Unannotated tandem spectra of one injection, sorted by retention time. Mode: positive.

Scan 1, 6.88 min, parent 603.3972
dominant	199.0250
major	217.0356
trace	163.0054,601.3720,200.0290,427.3567,425.2693,369.3556,181.0154

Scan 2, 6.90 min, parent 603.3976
dominant	199.0249
major	217.0349,601.3707,425.3410
minor	426.3453
trace	163.0042,181.0139,200.0290,427.3560

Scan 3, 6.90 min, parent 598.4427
dominant	367.3382,385.3486,425.3409
major	199.0247,141.0224,369.3537,217.0347
minor	368.3408,259.2086,159.0326

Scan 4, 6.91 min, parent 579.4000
dominant	367.3384
major	385.3485,141.0225,368.3421
minor	241.1981,255.2135,386.3525,135.1212,259.2091,159.0331

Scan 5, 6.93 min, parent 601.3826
dominant	425.3410,199.0250
major	217.0353,426.3441
minor	369.3538,141.0230
trace	367.3379,293.0218,233.0007,163.0043

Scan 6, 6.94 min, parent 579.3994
dominant	367.3384
major	385.3492,141.0227
minor	368.3420,241.1988,255.2141,386.3521,259.2094,187.1522,135.1214

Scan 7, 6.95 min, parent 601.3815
dominant	425.3410,199.0249
major	217.0353,426.3452
minor	369.3511
trace	163.0045,141.0222,367.3389,293.0204,200.0287

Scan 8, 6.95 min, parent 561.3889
dominant	367.3381
major	385.3494,368.3432
minor	241.1989,255.2128,386.3518,187.1515,135.1208,159.0338,149.1367

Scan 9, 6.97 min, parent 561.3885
dominant	367.3389
major	385.3482,368.3414,241.1984
minor	386.3513,255.2127,109.1058,259.2104,369.3549,149.1364

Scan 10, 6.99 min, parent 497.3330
dominant	497.3264
trace	495.3159,184.0778,104.1121,131.0727,161.1336,109.1048,107.0896,147.1223,139.0786

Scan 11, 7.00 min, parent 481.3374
dominant	481.3304
minor	317.2472
trace	187.0409,184.0771,318.2525,104.1126,125.0048,165.0955,149.0998,479.3168

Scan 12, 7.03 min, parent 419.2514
dominant	197.0844
minor	231.1041,123.1220,198.0868,235.0989,181.0910,95.0902
trace	154.0660,169.0896,263.1341

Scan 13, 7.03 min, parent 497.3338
dominant	495.3142
minor	184.0749,495.2661,104.1136,131.0755,258.1147,99.0905,145.0989,395.2614,161.1360

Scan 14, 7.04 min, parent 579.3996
dominant	367.3391
major	385.3485,141.0222,131.0742
minor	368.3402,241.1974,255.2129,386.3520,259.2097,187.1520

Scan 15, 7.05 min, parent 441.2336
dominant	149.0997
major	165.0949,189.1305,133.1059
minor	107.0887,203.1505,123.1198,175.1172,95.0924,174.1071

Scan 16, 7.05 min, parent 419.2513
dominant	197.0845
minor	399.3285,198.0877,109.1055,147.1216,123.1207,133.1056,95.0895,175.1520,231.1051

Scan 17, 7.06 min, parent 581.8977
dominant	131.0745
major	548.3567,367.3386,548.8588,385.3489
minor	141.0229,255.2139,241.1968,103.0795,117.0961

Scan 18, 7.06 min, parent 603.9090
dominant	131.0743
major	199.0250,570.3695,425.3416,601.3715
minor	217.0347,570.8727,602.3741,189.1179,117.0964

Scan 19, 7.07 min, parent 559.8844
dominant	131.0751
major	526.3442,526.8454
minor	117.0946,103.0792,527.3423,230.1218,201.0988
trace	259.1387,189.1171

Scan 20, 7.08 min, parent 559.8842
dominant	131.0746,526.3442
major	526.8423
minor	117.0962,103.0807,527.3452,230.1219,175.1389
trace	367.3403,201.1003

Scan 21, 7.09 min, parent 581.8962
dominant	131.0748,548.3549
major	367.3372,548.8545,385.3476
minor	141.0225,368.3431,103.0809,117.0951,175.1373

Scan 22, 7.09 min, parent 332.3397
dominant	240.2713,91.0595
minor	241.2758
trace	92.0632,147.1208,95.0901,314.0936,135.1218

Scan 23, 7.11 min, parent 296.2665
dominant	278.2506
minor	110.0647,279.2539
trace	250.2566,147.1210,81.0746,95.0925,124.0804

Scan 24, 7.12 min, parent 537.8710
dominant	504.3288,131.0745
major	117.0960,504.8336
minor	103.0793,175.1381,505.3310,201.1004,535.3063,230.1171

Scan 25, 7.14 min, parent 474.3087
dominant	438.2914
major	438.7910
minor	131.0750,439.2932,165.0945,230.1200,139.0286,201.0995
trace	194.1081,189.1305

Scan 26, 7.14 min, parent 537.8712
dominant	117.0953,131.0741,504.3310
major	175.1367,233.1787,184.0756,511.3394
minor	535.3127,103.0435,504.8301

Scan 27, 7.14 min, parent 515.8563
dominant	482.3175,117.0955
major	131.0748,513.3497,482.8159,175.1352,514.3506
minor	103.0800,491.2871,514.2992

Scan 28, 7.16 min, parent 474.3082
dominant	438.2906
major	438.7931,131.0749
minor	230.1188,439.2941,201.1011,149.0994,165.0951,189.1305,181.0842

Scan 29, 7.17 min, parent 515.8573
dominant	513.3521,375.1987,175.1360
major	117.0959,433.2428,103.0437,482.3089,513.3228,489.3286,482.8168

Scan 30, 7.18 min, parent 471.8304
dominant	438.2906
major	438.7914,131.0736,201.0993
minor	155.0143,174.0939,181.0842,165.0974,439.2923
trace	230.1196

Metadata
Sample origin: Mus musculus
MS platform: impact
Study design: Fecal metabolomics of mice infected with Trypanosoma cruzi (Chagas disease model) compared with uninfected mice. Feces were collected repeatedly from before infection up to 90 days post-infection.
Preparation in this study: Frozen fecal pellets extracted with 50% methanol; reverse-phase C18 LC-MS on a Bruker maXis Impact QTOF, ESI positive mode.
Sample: material: feces; treatment: uninfected control; method: LC-MS C18 positive ESI, maXis Impact; time: day 21 post-infection; infection phase: post; health: healthy; extract: 50% methanol; latitude and longitude as deposited: 32.84 N, 117.26 W
Tags: Chagas, fecal, Trypanosoma cruzi
